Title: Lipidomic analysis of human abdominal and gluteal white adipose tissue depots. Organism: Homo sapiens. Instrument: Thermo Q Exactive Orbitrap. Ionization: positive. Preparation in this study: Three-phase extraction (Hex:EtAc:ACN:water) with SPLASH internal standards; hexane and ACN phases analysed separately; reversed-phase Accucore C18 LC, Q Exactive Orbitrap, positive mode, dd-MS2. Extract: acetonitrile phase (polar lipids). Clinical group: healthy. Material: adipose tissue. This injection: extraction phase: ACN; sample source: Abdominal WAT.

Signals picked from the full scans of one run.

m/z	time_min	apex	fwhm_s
301.9009	27.41	8.9e4	1037
497.8322	27.41	8.4e4	372
687.2034	27.41	6.8e4	624
480.3697	27.41	6.2e4	85
329.3615	27.41	5.8e4	34
696.5793	27.41	5.7e4	56
325.2008	27.41	5.1e4	19
349.2371	27.41	4.7e4	37
383.3165	27.46	6.6e4	273
256.8214	27.46	5.0e4	21
390.3227	27.46	4.9e4	34
450.8970	27.46	4.9e4	16
415.2125	27.46	4.6e4	21
283.8405	27.50	6.6e4	64
447.2794	27.55	2.9e5	854
433.3324	27.55	1.5e5	486
638.3102	27.55	7.6e4	510
332.8406	27.55	7.2e4	167
659.5144	27.55	6.2e4	185
774.2750	27.55	6.0e4	117
417.8185	27.55	5.9e4	66
419.8154	27.55	5.5e4	64
369.2641	27.55	5.2e4	21
273.1855	27.59	2.3e5	680
309.2278	27.59	1.9e5	1520
285.2430	27.59	9.5e4	1239
459.3032	27.59	8.5e4	801
304.2490	27.59	6.2e4	34
266.8502	27.59	5.7e4	109
409.3731	27.59	5.5e4	63
389.2695	27.59	5.4e4	53
324.2177	27.59	5.2e4	61
280.1631	27.63	2.5e5	785
264.8532	27.63	6.5e4	69
623.3051	27.63	5.5e4	18
314.1475	27.68	2.4e5	742
402.8254	27.68	1.5e5	395
592.5426	27.68	9.3e4	798
361.8566	27.68	6.4e4	87
487.8034	27.68	5.5e4	21
351.2531	27.68	5.2e4	77
315.2537	27.72	1.1e5	811
303.2901	27.72	6.5e4	93
404.8226	27.72	5.0e4	53
269.1373	27.72	4.8e4	50
371.8854	27.77	6.5e4	362
852.7315	27.77	5.5e4	93
446.3486	27.77	4.6e4	21
904.7639	27.77	4.5e4	18
429.8444	27.81	9.5e4	526
357.2045	27.81	5.6e4	32
317.3057	27.81	5.2e4	56
310.2384	27.81	5.1e4	42
425.3664	27.85	1.1e5	865
853.7316	27.85	5.9e4	18
313.0978	27.90	1.0e5	376
329.3614	27.90	5.7e4	40
331.2249	27.90	4.8e4	26
390.7999	27.90	4.8e4	40
370.1293	27.94	1.7e5	630
404.3016	27.94	9.4e4	1210
392.7964	27.94	6.8e4	109
334.8376	27.94	6.4e4	148
460.7841	27.94	5.8e4	77
427.2462	27.94	5.2e4	29
555.7914	27.94	5.1e4	13
567.8936	27.94	4.8e4	16
356.3530	27.94	4.6e4	16
291.2536	27.99	2.0e5	899
833.2435	27.99	6.5e4	21
701.7947	27.99	6.3e4	13
660.2922	27.99	5.8e4	32
696.5795	27.99	5.7e4	29
606.7884	28.03	1.1e5	379
333.3353	28.03	6.0e4	66
464.8955	28.03	5.4e4	37
300.2175	28.03	5.3e4	40
552.1983	28.07	9.7e4	921
908.7919	28.07	6.0e4	45
674.4127	28.12	1.6e5	587
306.2434	28.12	6.4e4	21
261.1492	28.12	6.2e4	29
552.5079	28.12	5.8e4	37
363.1724	28.16	7.1e4	260
518.3704	28.16	5.1e4	53
273.2624	28.21	1.2e5	1282
388.3432	28.21	1.1e5	801
513.4203	28.21	1.0e5	915
270.3163	28.21	5.6e4	40
485.8064	28.21	5.3e4	71
356.2895	28.21	5.1e4	32
487.8038	28.21	5.0e4	32
400.8285	28.25	1.7e5	379
363.2535	28.25	1.2e5	438
448.2813	28.25	5.5e4	19
372.3202	28.29	2.3e5	740
427.8476	28.29	1.6e5	547
263.2376	28.29	9.5e4	1276
264.8532	28.29	6.0e4	34
391.3420	28.29	5.8e4	53
